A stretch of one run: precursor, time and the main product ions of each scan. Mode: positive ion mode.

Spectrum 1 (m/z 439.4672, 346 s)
263.2052 <5.4%>
265.1563 <7.0%>
267.1456 <5.1%>
279.1277 <6.3%>
281.1866 <12.2%>
283.0888 <3.8%>
297.1325 <7.7%>
299.1367 <5.2%>
313.1389 <3.9%>
321.2061 <3.8%>
323.1357 <6.6%>
339.1391 <3.4%>
351.1525 <3.7%>
363.2071 <7.7%>
381.1693 <3.4%>
385.2491 <4.4%>
391.2125 <5.8%>
393.2493 <6.9%>
402.2561 <5.3%>
403.2431 <30.1%>
404.2433 <15.5%>
409.2426 <11.4%>
410.2575 <3.9%>
411.3007 <3.7%>
420.2121 <18.1%>
421.2368 <100.0%>
422.2199 <20.1%>
423.2609 <10.6%>

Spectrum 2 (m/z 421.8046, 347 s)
241.1818 <5.5%>
247.2238 <7.4%>
249.1440 <5.9%>
251.1641 <5.7%>
263.1141 <5.5%>
265.1006 <10.8%>
279.1121 <10.9%>
281.0953 <11.9%>
283.1187 <6.8%>
307.1668 <5.8%>
309.1596 <7.7%>
311.1873 <7.8%>
315.1066 <8.2%>
319.1213 <6.4%>
323.2988 <8.1%>
333.1774 <10.3%>
345.1440 <11.5%>
347.2505 <8.9%>
349.1943 <8.9%>
365.2644 <6.0%>
375.2593 <9.2%>
385.1874 <15.4%>
387.1490 <7.8%>
393.2430 <10.8%>
402.1385 <14.3%>
403.2267 <100.0%>
404.2172 <25.8%>
405.2231 <25.3%>

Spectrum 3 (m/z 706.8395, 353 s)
366.3710 <3.0%>
380.3264 <5.7%>
381.4178 <2.4%>
398.3001 <27.1%>
399.2857 <10.0%>
560.3208 <100.0%>
561.3076 <29.5%>
562.3238 <8.7%>

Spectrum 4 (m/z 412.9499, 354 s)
142.0190 <21.4%>
155.0844 <25.5%>
157.0530 <22.2%>
159.1022 <28.4%>
197.1806 <49.7%>
239.1550 <33.9%>
248.1155 <32.9%>
256.2213 <24.8%>
260.1576 <27.6%>
267.1132 <75.9%>
276.9910 <40.3%>
294.0842 <52.1%>
301.1037 <23.2%>
329.3969 <22.0%>
353.1524 <24.6%>
357.0846 <20.2%>
369.2455 <37.5%>
377.0529 <35.9%>
380.2360 <100.0%>
381.2097 <45.4%>
382.3370 <32.3%>
392.9966 <51.2%>
393.2238 <74.0%>
394.1789 <40.3%>
395.1873 <24.2%>
396.1680 <47.4%>
397.1777 <19.9%>
403.1157 <20.4%>

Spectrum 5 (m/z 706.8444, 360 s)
380.3337 <3.3%>
398.3008 <37.5%>
399.3120 <9.9%>
560.3490 <100.0%>
561.3310 <39.1%>
562.3295 <10.7%>
688.2255 <2.0%>

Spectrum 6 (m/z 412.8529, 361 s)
126.1157 <10.8%>
129.1466 <9.5%>
143.1071 <17.5%>
144.1213 <18.0%>
165.0843 <14.4%>
171.0300 <9.6%>
174.0842 <11.1%>
183.1266 <10.5%>
185.1023 <16.6%>
192.1157 <9.4%>
201.1158 <10.2%>
206.1239 <17.2%>
207.1036 <12.3%>
209.0819 <10.0%>
211.2084 <19.5%>
225.0750 <9.3%>
267.1099 <28.4%>
299.2017 <10.7%>
336.1472 <14.3%>
338.2358 <10.6%>
368.1645 <23.2%>
382.2468 <24.8%>
393.2621 <23.5%>
394.3516 <31.0%>
395.1780 <27.7%>
396.1667 <46.9%>
397.2443 <100.0%>
398.2607 <16.4%>

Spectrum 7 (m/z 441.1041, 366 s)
265.1543 <6.7%>
279.1770 <8.1%>
281.1923 <13.1%>
283.1730 <11.6%>
297.2147 <5.7%>
299.1260 <5.6%>
309.1895 <7.1%>
311.1788 <10.9%>
323.1980 <5.4%>
337.2361 <9.9%>
353.1896 <6.5%>
375.3187 <6.1%>
377.2404 <6.8%>
381.2239 <5.5%>
385.2257 <10.0%>
387.2527 <7.6%>
391.2592 <7.2%>
393.2983 <8.3%>
403.2651 <37.4%>
404.2623 <10.9%>
405.2449 <38.3%>
406.2278 <8.2%>
409.1926 <6.4%>
411.2778 <7.4%>
421.2464 <100.0%>
422.2703 <40.2%>
423.2408 <87.0%>
424.2707 <18.2%>

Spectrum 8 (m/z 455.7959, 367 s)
279.2192 <16.6%>
281.1615 <17.9%>
283.1133 <9.5%>
293.1339 <7.2%>
295.1408 <9.8%>
297.1520 <16.3%>
299.2231 <7.5%>
309.2478 <6.9%>
319.1499 <6.9%>
327.1448 <6.5%>
329.2083 <7.4%>
339.1522 <6.0%>
349.1854 <7.8%>
357.2070 <9.5%>
361.1755 <7.8%>
373.2362 <7.0%>
385.1346 <8.1%>
391.2122 <11.3%>
401.2367 <8.1%>
403.2598 <32.7%>
409.3081 <5.6%>
419.2034 <43.7%>
420.3055 <10.3%>
421.2419 <51.6%>
436.2419 <16.3%>
437.2421 <100.0%>
438.2326 <35.3%>
439.2312 <79.8%>

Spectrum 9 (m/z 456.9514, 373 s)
209.1190 <7.5%>
251.1550 <7.0%>
263.1756 <8.7%>
277.2326 <7.6%>
279.1702 <19.5%>
281.1442 <27.6%>
295.1931 <17.6%>
297.1640 <20.0%>
298.2365 <7.4%>
311.1723 <8.2%>
325.0998 <8.1%>
327.1450 <6.9%>
337.1668 <7.3%>
339.2240 <8.8%>
379.3002 <6.8%>
391.2039 <11.8%>
393.2318 <7.3%>
401.1976 <13.0%>
403.2148 <27.4%>
409.2326 <13.1%>
419.2185 <37.8%>
421.2281 <52.3%>
422.1994 <18.2%>
429.1988 <10.7%>
437.2353 <100.0%>
438.2395 <28.6%>
439.2497 <97.6%>
440.2279 <17.0%>

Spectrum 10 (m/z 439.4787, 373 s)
225.0779 <5.4%>
247.1092 <8.4%>
265.1326 <13.0%>
279.1642 <7.9%>
281.2238 <17.5%>
282.1792 <5.6%>
283.1175 <11.3%>
293.1006 <7.0%>
295.1768 <5.9%>
297.1430 <5.6%>
309.2085 <5.1%>
311.1953 <6.3%>
323.2069 <9.3%>
325.1891 <5.5%>
347.2622 <5.1%>
365.2206 <5.6%>
385.2284 <12.0%>
391.1990 <17.1%>
392.1872 <5.3%>
402.1956 <7.9%>
403.2056 <46.3%>
404.1910 <14.6%>
405.2729 <8.3%>
409.2167 <6.9%>
420.2251 <24.6%>
421.2374 <100.0%>
422.2412 <30.2%>
423.2554 <18.8%>

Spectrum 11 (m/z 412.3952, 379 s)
126.1078 <10.2%>
143.1718 <13.5%>
150.1716 <11.3%>
173.1262 <24.4%>
199.1735 <10.9%>
206.2111 <14.7%>
209.1256 <13.4%>
211.1464 <11.8%>
223.2427 <10.1%>
234.1238 <10.6%>
260.2378 <10.9%>
267.1461 <29.1%>
268.0181 <22.7%>
269.1014 <9.3%>
365.1210 <16.0%>
367.2638 <19.7%>
375.1990 <14.8%>
377.2762 <15.3%>
382.2382 <18.0%>
392.2475 <25.8%>
393.1951 <61.4%>
394.2305 <43.1%>
395.1535 <32.8%>
396.1557 <13.3%>
396.3620 <16.9%>
397.2216 <87.3%>
398.2162 <15.5%>
410.3355 <100.0%>

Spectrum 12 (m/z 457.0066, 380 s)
279.1532 <11.9%>
281.1539 <29.8%>
282.2021 <6.7%>
293.2800 <5.0%>
295.1617 <9.2%>
297.1538 <18.5%>
298.2088 <5.3%>
299.2057 <25.1%>
311.1745 <4.5%>
363.2416 <5.7%>
381.2547 <4.8%>
385.2242 <4.5%>
389.2059 <27.7%>
390.2261 <5.4%>
391.2171 <5.8%>
401.2114 <23.0%>
402.2082 <4.5%>
403.2487 <12.6%>
407.2602 <8.8%>
409.2018 <11.9%>
419.2292 <61.4%>
420.2261 <25.0%>
421.2399 <31.4%>
422.2866 <10.8%>
437.2102 <100.0%>
438.2195 <31.2%>
439.2354 <64.4%>
440.2079 <9.7%>

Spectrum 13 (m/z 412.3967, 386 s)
189.1252 <4.2%>
205.0591 <4.0%>
235.1101 <5.1%>
241.1614 <7.0%>
251.1157 <6.5%>
257.0760 <3.5%>
267.1250 <8.6%>
283.1678 <4.5%>
295.1713 <3.6%>
319.0812 <4.0%>
321.1855 <4.1%>
329.1646 <3.4%>
340.2635 <4.4%>
347.2487 <12.0%>
349.1315 <3.8%>
357.2696 <4.9%>
365.1666 <15.1%>
375.1209 <28.8%>
376.0423 <3.4%>
383.1869 <5.5%>
392.3221 <7.3%>
393.1840 <100.0%>
394.1889 <22.2%>
395.2033 <9.8%>
396.2478 <5.1%>
397.2270 <15.7%>
398.2018 <4.6%>
410.2462 <3.5%>

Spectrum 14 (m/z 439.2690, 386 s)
247.0590 <5.3%>
265.1473 <7.3%>
279.1400 <11.1%>
281.1507 <17.4%>
283.1860 <7.8%>
291.2108 <4.8%>
293.1895 <5.8%>
297.1385 <11.5%>
299.2532 <4.6%>
307.1504 <5.4%>
311.1287 <7.5%>
323.2100 <7.4%>
327.1903 <5.3%>
337.2067 <5.5%>
341.1578 <6.0%>
347.2526 <4.8%>
385.3254 <5.9%>
391.1907 <5.1%>
392.2119 <4.4%>
401.2288 <11.9%>
403.2258 <31.4%>
404.2160 <10.4%>
407.2196 <5.6%>
419.2263 <39.2%>
420.2155 <13.4%>
421.2237 <100.0%>
422.1833 <29.7%>
423.1865 <5.8%>

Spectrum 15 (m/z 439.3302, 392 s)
209.1259 <4.2%>
263.1363 <5.0%>
265.1572 <5.4%>
279.0858 <5.0%>
281.1295 <10.8%>
282.1973 <4.8%>
283.1945 <6.3%>
285.0571 <4.3%>
293.1559 <4.1%>
297.1507 <8.8%>
298.0822 <6.5%>
301.1464 <5.1%>
305.1416 <5.4%>
311.1073 <4.4%>
323.1819 <8.2%>
337.2587 <5.8%>
363.1868 <4.5%>
375.2204 <4.6%>
385.2558 <6.5%>
391.1479 <8.8%>
394.1751 <4.0%>
402.2346 <7.9%>
403.2069 <31.3%>
404.1920 <7.7%>
420.2559 <24.4%>
421.1999 <100.0%>
422.2288 <25.6%>
423.2439 <8.9%>

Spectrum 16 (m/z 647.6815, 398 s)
500.3499 <7.3%>
501.3284 <3.9%>
506.3520 <2.5%>
516.2268 <2.6%>
557.3068 <24.7%>
558.2654 <8.7%>
559.3573 <2.8%>
575.2834 <10.1%>
583.4233 <2.2%>
585.2858 <17.9%>
586.3645 <4.3%>
601.3463 <23.5%>
602.3286 <5.9%>
603.2740 <100.0%>
604.2956 <28.3%>
605.2070 <4.5%>
611.2670 <7.2%>
612.3130 <4.4%>
619.3118 <19.3%>
620.2913 <4.1%>
629.2939 <83.1%>
630.2570 <30.4%>
631.2892 <4.7%>

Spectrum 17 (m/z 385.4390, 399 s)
147.1461 <4.1%>
193.1103 <4.1%>
200.1467 <3.5%>
213.1468 <3.4%>
228.0633 <3.8%>
229.0626 <4.2%>
231.0530 <4.3%>
245.0854 <3.7%>
247.1364 <12.1%>
251.1734 <3.8%>
253.0565 <3.5%>
257.0755 <7.7%>
261.1769 <7.0%>
265.1050 <7.8%>
275.1316 <9.2%>
295.3326 <4.2%>
296.1574 <5.1%>
301.0877 <4.7%>
310.1645 <3.4%>
312.2222 <3.5%>
327.2106 <3.8%>
349.2250 <9.8%>
359.2931 <4.6%>
366.1991 <21.1%>
367.2235 <100.0%>
368.0613 <6.8%>
368.3177 <13.2%>
369.3392 <12.5%>

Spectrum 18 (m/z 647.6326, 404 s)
387.2357 <2.4%>
500.3215 <7.0%>
501.2768 <2.5%>
506.2234 <4.9%>
516.2604 <3.3%>
528.3143 <2.1%>
534.2194 <2.7%>
557.2983 <27.9%>
558.3086 <8.3%>
559.2577 <2.4%>
575.3175 <11.5%>
576.3112 <2.7%>
583.2915 <5.2%>
584.3530 <2.3%>
585.3285 <20.7%>
586.3154 <4.6%>
601.3673 <17.3%>
602.2665 <6.6%>
603.2971 <100.0%>
604.2606 <33.0%>
605.1970 <3.4%>
611.2984 <9.2%>
612.3339 <5.7%>
619.3232 <18.0%>
620.3077 <5.6%>
629.2963 <91.6%>
630.3034 <27.6%>
631.3387 <4.5%>

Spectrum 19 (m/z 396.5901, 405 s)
128.0945 <33.9%>
129.0575 <26.8%>
142.0589 <24.2%>
143.1095 <45.6%>
145.1519 <32.8%>
150.1183 <29.0%>
157.0833 <100.0%>
159.0833 <40.9%>
166.2165 <29.1%>
197.1958 <35.9%>
211.1568 <39.5%>
253.1730 <47.0%>
271.1511 <25.8%>
311.2018 <24.1%>
325.1671 <41.3%>
327.3590 <56.7%>
330.9596 <28.2%>
359.3563 <28.5%>
366.2725 <25.1%>
367.2096 <64.1%>
368.3279 <44.2%>
377.2856 <85.4%>
378.2194 <73.8%>
379.3225 <64.6%>
380.2874 <30.9%>
381.2945 <40.9%>
382.2126 <76.6%>
383.2775 <32.2%>

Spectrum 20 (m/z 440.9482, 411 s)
209.1145 <4.1%>
263.2583 <4.1%>
265.1569 <10.0%>
279.0884 <4.4%>
281.1519 <20.1%>
282.2579 <6.5%>
283.1821 <33.5%>
284.2175 <7.7%>
293.1755 <4.0%>
295.1348 <6.1%>
297.1655 <5.5%>
299.2272 <13.3%>
321.1777 <18.7%>
322.1388 <4.2%>
327.2031 <9.9%>
339.2080 <9.3%>
377.2620 <4.9%>
385.3404 <4.1%>
387.2318 <7.3%>
391.2087 <3.7%>
403.2532 <20.8%>
404.2554 <5.6%>
405.2724 <37.3%>
406.2427 <9.6%>
421.2501 <82.0%>
422.2268 <25.0%>
423.2586 <100.0%>
424.2418 <26.1%>

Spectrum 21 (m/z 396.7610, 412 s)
133.0908 <9.3%>
143.1160 <26.0%>
145.0831 <20.3%>
152.1789 <13.8%>
199.0680 <16.8%>
203.0533 <10.2%>
213.1618 <22.5%>
225.0958 <13.7%>
237.1886 <18.4%>
251.1624 <17.1%>
253.1876 <22.7%>
255.1497 <11.0%>
255.3051 <12.3%>
287.1154 <9.2%>
309.2967 <11.9%>
325.1768 <13.5%>
338.3918 <14.0%>
341.2387 <11.4%>
342.3146 <18.2%>
349.0146 <21.7%>
351.0490 <13.1%>
359.1461 <28.5%>
362.2722 <14.4%>
377.2836 <100.0%>
379.2928 <42.8%>
381.2979 <41.9%>
382.2722 <39.2%>
383.3031 <10.7%>

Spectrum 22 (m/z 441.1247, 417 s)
265.1447 <6.4%>
267.1626 <5.1%>
279.1113 <5.8%>
281.1848 <14.0%>
283.1940 <19.5%>
291.1703 <4.4%>
297.1411 <5.0%>
307.1721 <5.0%>
309.1796 <5.1%>
325.1981 <6.3%>
327.1772 <5.0%>
339.2249 <6.8%>
363.2206 <4.5%>
375.3232 <4.8%>
385.2078 <7.6%>
387.2746 <8.1%>
393.2707 <6.4%>
395.2744 <5.9%>
403.2529 <42.7%>
404.2752 <13.9%>
405.2621 <36.8%>
406.2361 <11.5%>
409.2481 <7.2%>
421.2613 <93.3%>
422.2694 <30.3%>
423.2575 <100.0%>
424.2248 <21.8%>
425.2827 <4.6%>

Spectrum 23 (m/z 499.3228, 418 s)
181.0051 <5.6%>
303.2005 <6.3%>
304.0615 <5.2%>
378.0853 <17.0%>
388.1441 <6.1%>
419.2325 <5.2%>
421.1742 <5.6%>
422.8046 <5.6%>
423.2068 <5.3%>
425.2026 <5.9%>
437.2757 <10.7%>
439.1248 <5.6%>
441.2935 <11.6%>
446.2885 <6.6%>
453.2139 <10.4%>
455.2965 <6.5%>
457.9895 <5.0%>
461.2039 <5.0%>
463.1538 <5.2%>
465.1336 <6.1%>
467.1994 <5.1%>
469.2833 <6.0%>
479.2224 <100.0%>
480.2179 <49.0%>
481.2587 <87.4%>
482.2432 <52.7%>
483.2476 <40.5%>
488.1490 <6.8%>

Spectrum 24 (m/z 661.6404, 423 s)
271.1039 <4.6%>
353.1745 <6.3%>
371.2054 <3.9%>
413.2344 <42.5%>
414.2216 <10.1%>
415.2529 <2.9%>
431.2563 <46.8%>
432.2377 <13.3%>
503.2857 <2.4%>
531.2399 <10.5%>
532.2645 <3.4%>
591.1757 <100.0%>
592.1457 <31.2%>
593.1403 <8.8%>
601.2210 <22.5%>
602.2310 <5.8%>

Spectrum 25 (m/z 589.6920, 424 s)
181.0992 <11.1%>
209.1660 <12.5%>
210.0461 <2.4%>
268.1158 <9.5%>
293.9098 <5.4%>
294.1967 <4.1%>
322.1237 <89.5%>
323.1307 <12.6%>
340.9072 <5.0%>
341.2239 <5.7%>
365.2704 <3.2%>
381.1942 <15.7%>
382.0019 <3.2%>
392.3185 <2.6%>
392.7337 <3.7%>
393.1834 <100.0%>
394.1098 <9.3%>
475.0928 <3.7%>
477.1404 <3.5%>
478.3231 <2.4%>
492.0880 <2.5%>
506.2218 <46.3%>
527.1293 <2.3%>
542.0874 <3.4%>
544.2788 <3.4%>
570.9215 <2.3%>
571.1654 <4.4%>
573.1606 <2.8%>

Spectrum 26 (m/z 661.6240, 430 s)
271.0831 <5.3%>
345.0106 <2.3%>
353.1405 <4.7%>
355.2297 <2.2%>
371.1863 <4.4%>
389.2274 <3.4%>
413.2002 <32.3%>
414.2171 <6.4%>
415.1325 <3.6%>
431.2101 <37.0%>
432.2161 <11.1%>
495.2385 <3.7%>
531.1584 <7.5%>
532.1963 <2.3%>
551.2468 <2.9%>
589.3351 <3.0%>
591.1956 <100.0%>
592.1932 <35.1%>
593.1686 <8.3%>
601.2628 <22.9%>
602.2305 <6.6%>
617.2773 <10.1%>
618.2011 <3.4%>
633.2784 <2.6%>
643.2726 <8.9%>
644.2896 <3.1%>

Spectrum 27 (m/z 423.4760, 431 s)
187.1501 <4.0%>
247.0898 <4.6%>
265.1191 <13.3%>
281.1456 <14.6%>
282.1379 <10.4%>
283.1632 <14.7%>
293.1763 <10.3%>
294.1611 <5.8%>
295.1542 <8.5%>
299.2536 <3.8%>
307.1566 <4.0%>
310.1609 <6.1%>
311.1647 <15.8%>
317.2105 <4.1%>
319.1402 <5.0%>
321.2288 <4.2%>
323.2312 <4.8%>
347.2419 <4.1%>
386.2019 <6.6%>
387.2373 <23.6%>
388.2333 <7.2%>
389.3322 <5.6%>
394.2958 <17.9%>
395.2980 <3.8%>
404.2229 <32.8%>
405.2418 <100.0%>
406.2595 <20.2%>
407.2969 <11.0%>

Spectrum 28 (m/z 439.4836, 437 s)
209.1059 <3.2%>
263.0721 <3.9%>
267.1878 <4.1%>
279.1326 <12.3%>
280.2352 <2.5%>
281.1418 <32.1%>
282.2099 <8.7%>
291.0895 <3.2%>
293.1315 <3.5%>
295.1017 <4.8%>
297.1713 <6.8%>
299.1578 <5.7%>
309.1980 <8.0%>
331.3153 <4.7%>
341.1754 <9.1%>
357.1804 <3.8%>
361.2036 <4.0%>
375.2678 <5.0%>
385.2537 <4.5%>
387.2091 <3.3%>
393.3057 <2.7%>
403.2274 <55.4%>
404.2608 <12.3%>
405.2404 <6.9%>
420.2725 <5.5%>
421.2235 <100.0%>
422.2314 <18.4%>
423.2372 <16.8%>

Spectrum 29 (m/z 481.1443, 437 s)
445.2463 <14.6%>
446.2581 <5.1%>
461.2272 <10.5%>
462.2658 <3.0%>
463.2521 <100.0%>
464.2476 <31.4%>
465.2640 <5.5%>

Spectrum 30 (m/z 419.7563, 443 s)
122.0472 <3.1%>
132.0185 <3.4%>
137.0054 <3.2%>
151.1635 <2.9%>
153.9762 <29.4%>
156.0137 <2.7%>
177.9930 <47.1%>
179.0281 <3.3%>
180.0432 <2.4%>
194.9782 <15.9%>
220.1105 <4.0%>
222.9892 <100.0%>
223.9584 <6.0%>
224.9871 <9.4%>
238.1487 <3.1%>
248.1259 <6.8%>
266.1391 <84.5%>
267.0530 <8.9%>
281.1465 <5.3%>
300.1275 <2.5%>
373.1565 <22.7%>
374.1173 <7.6%>
391.1126 <34.1%>
392.1113 <10.7%>
393.0834 <4.0%>
401.1738 <17.2%>
402.1980 <2.8%>
403.1905 <13.5%>

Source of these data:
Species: Fungi
MS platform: amaZon X
Preparation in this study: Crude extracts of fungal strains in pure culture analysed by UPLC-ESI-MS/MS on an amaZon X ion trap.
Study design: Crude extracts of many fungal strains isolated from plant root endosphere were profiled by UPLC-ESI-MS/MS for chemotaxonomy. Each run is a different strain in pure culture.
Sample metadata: setting: root endosphere isolate; method: UPLC-ESI-MS/MS, amaZon X; material: crude extract of pure fungal culture
Study: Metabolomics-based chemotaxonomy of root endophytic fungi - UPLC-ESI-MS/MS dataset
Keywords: Endophytes, Fungi
MassIVE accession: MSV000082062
